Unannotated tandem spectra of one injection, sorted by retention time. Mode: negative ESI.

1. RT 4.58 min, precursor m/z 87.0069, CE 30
MZ	Intensity
59.012	7
68.278	15
72.483	2
87.007	100

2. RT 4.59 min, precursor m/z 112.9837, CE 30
MZ	Intensity
68.994	100
69.033	24
69.043	8
70.036	2
71.012	3
72.007	3
84.989	2
85.028	20
112.983	7

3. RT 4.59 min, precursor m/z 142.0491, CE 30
MZ	Intensity
62.035	5
99.043	20
114.054	6
123.900	6
137.912	5
142.049	100

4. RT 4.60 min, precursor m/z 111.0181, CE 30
MZ	Intensity
50.897	1
67.017	1
68.012	1
111.018	100

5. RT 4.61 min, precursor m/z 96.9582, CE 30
MZ	Intensity
78.957	100
96.958	38

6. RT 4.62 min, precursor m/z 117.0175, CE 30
MZ	Intensity
59.012	5
71.048	4
72.007	4
73.028	100
74.023	8
74.031	3
99.007	10
99.924	13
117.017	24

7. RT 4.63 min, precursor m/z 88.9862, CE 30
MZ	Intensity
59.012	3
60.991	100
71.012	9
87.007	9
88.986	53

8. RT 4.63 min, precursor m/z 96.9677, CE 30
MZ	Intensity
78.957	100
96.968	18

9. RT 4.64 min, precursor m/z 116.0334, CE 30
MZ	Intensity
59.012	5
71.048	2
72.044	4
73.028	100
74.023	5
88.038	3
98.023	5
99.007	9
99.924	14
116.034	13

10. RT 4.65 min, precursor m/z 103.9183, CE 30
MZ	Intensity
59.012	3
72.991	11
75.007	9
87.923	3
103.918	100

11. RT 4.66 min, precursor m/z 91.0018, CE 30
MZ	Intensity
60.991	17
62.996	34
65.013	14
68.078	100
68.082	48
83.089	14

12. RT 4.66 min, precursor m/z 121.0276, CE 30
MZ	Intensity
66.033	1
94.028	18
108.020	1
121.028	100

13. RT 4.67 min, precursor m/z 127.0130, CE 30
MZ	Intensity
76.891	4
82.028	25
83.048	5
84.044	5
86.022	4
127.013	100

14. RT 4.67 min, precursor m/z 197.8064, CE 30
MZ	Intensity
61.987	6
103.918	21
122.892	7
123.900	6
141.911	16
153.898	7
154.903	2
160.840	33
162.837	87
163.838	2
169.906	3
197.806	100

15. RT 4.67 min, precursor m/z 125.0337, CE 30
MZ	Intensity
69.033	3
81.033	5
96.958	4
97.027	12
113.933	3
125.034	100

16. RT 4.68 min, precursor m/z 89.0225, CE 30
MZ	Intensity
60.991	22
71.012	3
73.095	1
87.007	1
89.023	100

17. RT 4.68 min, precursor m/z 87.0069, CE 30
MZ	Intensity
58.742	2
59.012	3
62.699	2
69.716	4
71.197	2
87.007	100

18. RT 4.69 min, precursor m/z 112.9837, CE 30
MZ	Intensity
57.033	3
68.994	100
69.033	19
69.039	6
71.012	2
72.007	2
85.028	18
86.023	3
112.984	3

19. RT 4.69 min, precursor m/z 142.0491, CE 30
MZ	Intensity
71.049	5
99.043	11
114.054	8
135.088	5
142.049	100

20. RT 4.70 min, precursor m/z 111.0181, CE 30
MZ	Intensity
67.028	1
68.013	1
83.012	1
111.018	100

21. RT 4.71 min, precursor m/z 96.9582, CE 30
MZ	Intensity
78.957	100
96.958	39

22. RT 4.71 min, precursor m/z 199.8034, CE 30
MZ	Intensity
59.012	2
61.987	6
82.028	2
88.986	4
103.918	17
110.023	3
110.968	8
124.889	4
125.897	5
139.111	3
143.908	11
155.895	5
156.065	18
156.101	2
156.899	1
162.837	53
164.834	53
171.903	2
182.044	2
199.803	100

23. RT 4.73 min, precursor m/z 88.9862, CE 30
MZ	Intensity
59.012	4
60.991	100
71.012	9
87.007	9
88.986	54

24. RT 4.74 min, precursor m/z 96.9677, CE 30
MZ	Intensity
78.957	100
96.968	19

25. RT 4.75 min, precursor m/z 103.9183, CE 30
MZ	Intensity
59.012	2
68.082	6
70.038	1
72.007	1
72.991	9
75.007	8
87.923	3
103.918	100

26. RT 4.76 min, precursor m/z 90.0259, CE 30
MZ	Intensity
60.991	16
61.995	11
62.996	3
90.026	100

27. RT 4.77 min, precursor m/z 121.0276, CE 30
MZ	Intensity
66.033	1
94.028	19
108.020	1
121.028	100

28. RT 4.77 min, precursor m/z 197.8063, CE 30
MZ	Intensity
61.987	9
78.957	2
87.923	2
103.918	28
122.892	7
123.900	8
141.911	18
153.898	11
154.903	5
160.840	29
162.837	78
169.906	6
197.806	100

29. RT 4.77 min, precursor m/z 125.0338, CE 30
MZ	Intensity
88.122	2
89.940	2
97.027	9
97.038	3
125.034	100

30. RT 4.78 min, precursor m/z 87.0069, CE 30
MZ	Intensity
59.012	2
61.159	2
69.332	2
69.336	5
70.554	2
87.007	100

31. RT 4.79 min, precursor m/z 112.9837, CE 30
MZ	Intensity
68.994	100
69.033	22
69.041	9
71.012	6
85.028	19
112.984	3

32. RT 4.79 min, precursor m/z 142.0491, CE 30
MZ	Intensity
80.953	5
85.027	5
99.044	17
115.038	5
123.901	5
125.059	4
142.049	100

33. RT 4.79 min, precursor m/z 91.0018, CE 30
MZ	Intensity
52.054	45
62.996	100
65.013	61

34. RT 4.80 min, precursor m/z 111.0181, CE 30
MZ	Intensity
55.017	1
67.017	1
67.028	1
68.012	1
68.024	1
78.957	1
83.012	1
83.048	1
111.018	100

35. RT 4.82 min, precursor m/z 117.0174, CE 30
MZ	Intensity
59.012	4
71.048	3
72.007	5
73.028	100
74.023	6
74.031	3
99.007	10
99.924	11
117.017	24

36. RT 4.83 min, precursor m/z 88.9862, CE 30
MZ	Intensity
60.991	100
71.012	11
73.024	2
87.007	4
88.986	57

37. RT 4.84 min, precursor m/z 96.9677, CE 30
MZ	Intensity
78.957	100
96.968	19

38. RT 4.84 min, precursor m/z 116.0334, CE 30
MZ	Intensity
59.012	5
71.048	3
72.044	4
73.028	100
74.023	7
88.039	4
98.023	5
99.007	9
99.924	12
116.033	14

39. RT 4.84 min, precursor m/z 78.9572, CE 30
MZ	Intensity
63.961	3
70.149	1
78.957	100

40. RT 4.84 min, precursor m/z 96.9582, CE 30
MZ	Intensity
78.957	100
96.958	40

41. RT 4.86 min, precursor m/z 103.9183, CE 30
MZ	Intensity
59.012	5
72.991	8
74.889	1
75.007	10
87.923	4
88.957	1
94.041	1
103.918	100

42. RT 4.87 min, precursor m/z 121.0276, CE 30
MZ	Intensity
66.033	1
93.033	1
94.028	18
108.020	1
121.028	100

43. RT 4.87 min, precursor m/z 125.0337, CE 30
MZ	Intensity
63.083	1
81.044	2
82.028	1
88.874	2
96.958	2
97.028	2
125.034	100

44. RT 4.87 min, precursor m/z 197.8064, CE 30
MZ	Intensity
61.987	9
103.918	23
122.892	5
123.900	6
141.911	17
153.898	8
154.904	3
160.840	34
162.837	90
169.906	4
197.806	100

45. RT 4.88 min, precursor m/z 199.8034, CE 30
MZ	Intensity
61.987	7
88.986	2
99.924	2
103.918	18
110.023	3
110.968	9
124.889	5
125.897	5
128.034	2
139.111	4
143.908	15
155.895	7
156.065	24
156.101	2
156.899	2
162.837	70
164.834	52
171.903	2
183.101	2
199.803	100

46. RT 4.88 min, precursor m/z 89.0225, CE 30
MZ	Intensity
52.955	1
59.012	1
60.991	33
71.012	1
89.023	100

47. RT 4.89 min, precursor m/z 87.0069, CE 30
MZ	Intensity
54.919	2
59.012	5
59.297	2
63.150	2
65.130	2
69.717	4
87.007	100

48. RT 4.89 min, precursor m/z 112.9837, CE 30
MZ	Intensity
57.033	3
68.994	100
69.033	23
69.041	8
71.012	3
85.028	20
112.984	6

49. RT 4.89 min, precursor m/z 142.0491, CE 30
MZ	Intensity
57.064	4
59.012	4
99.043	9
100.038	6
142.049	100

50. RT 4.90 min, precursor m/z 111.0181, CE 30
MZ	Intensity
67.017	1
67.028	1
68.012	1
70.028	1
76.099	1
83.048	1
111.018	100

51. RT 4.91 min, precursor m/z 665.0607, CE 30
MZ	Intensity
215.940	9
228.935	3
230.952	93
231.953	3
232.945	2
237.019	3
256.968	9
262.942	11
282.018	2
307.996	2
311.990	2
314.998	10
316.000	4
326.006	20
341.986	3
358.987	35
359.993	100
360.992	11
361.992	2
391.966	19
542.056	2
665.061	60

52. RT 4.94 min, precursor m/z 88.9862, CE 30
MZ	Intensity
60.991	100
71.012	7
87.007	7
88.986	59

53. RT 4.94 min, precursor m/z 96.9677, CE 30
MZ	Intensity
78.957	100
96.968	18

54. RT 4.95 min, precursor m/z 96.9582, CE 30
MZ	Intensity
78.957	100
96.958	39

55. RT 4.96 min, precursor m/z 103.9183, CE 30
MZ	Intensity
52.064	1
57.018	1
59.012	3
69.009	2
72.991	9
75.007	9
87.923	2
103.918	100

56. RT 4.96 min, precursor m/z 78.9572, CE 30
MZ	Intensity
63.961	2
71.045	1
78.957	100

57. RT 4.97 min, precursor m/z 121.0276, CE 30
MZ	Intensity
66.033	1
94.028	18
108.020	1
121.028	100

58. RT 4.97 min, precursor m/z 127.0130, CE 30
MZ	Intensity
82.028	23
83.048	4
84.044	5
85.027	4
86.023	4
123.919	3
127.013	100

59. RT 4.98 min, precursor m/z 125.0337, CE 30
MZ	Intensity
55.028	2
69.033	4
69.101	3
81.033	3
96.958	3
97.027	4
125.034	100

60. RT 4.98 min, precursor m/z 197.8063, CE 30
MZ	Intensity
61.987	12
78.957	3
103.918	42
122.892	13
123.900	9
141.911	26
153.898	16
154.903	6
155.106	4
160.840	32
162.837	82
169.906	8
197.806	100

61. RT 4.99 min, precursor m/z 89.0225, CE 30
MZ	Intensity
59.012	1
60.991	37
71.012	1
87.007	1
89.023	100

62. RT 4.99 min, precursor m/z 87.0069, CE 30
MZ	Intensity
51.089	2
59.012	3
59.983	2
69.336	7
87.007	100

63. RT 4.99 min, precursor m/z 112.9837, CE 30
MZ	Intensity
68.994	100
69.033	24
69.039	3
69.043	5
71.012	5
85.027	18
86.023	2
112.984	3

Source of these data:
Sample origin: Homo sapiens
Material: colorectal cancer cells
Strain: RKO
Genotype: SIRT3 knockdown (shSIRT3)
Method: negative mode, HSS T3 reversed phase
Treatment: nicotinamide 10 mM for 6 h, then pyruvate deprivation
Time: 72 h pyruvate deprivation
Study: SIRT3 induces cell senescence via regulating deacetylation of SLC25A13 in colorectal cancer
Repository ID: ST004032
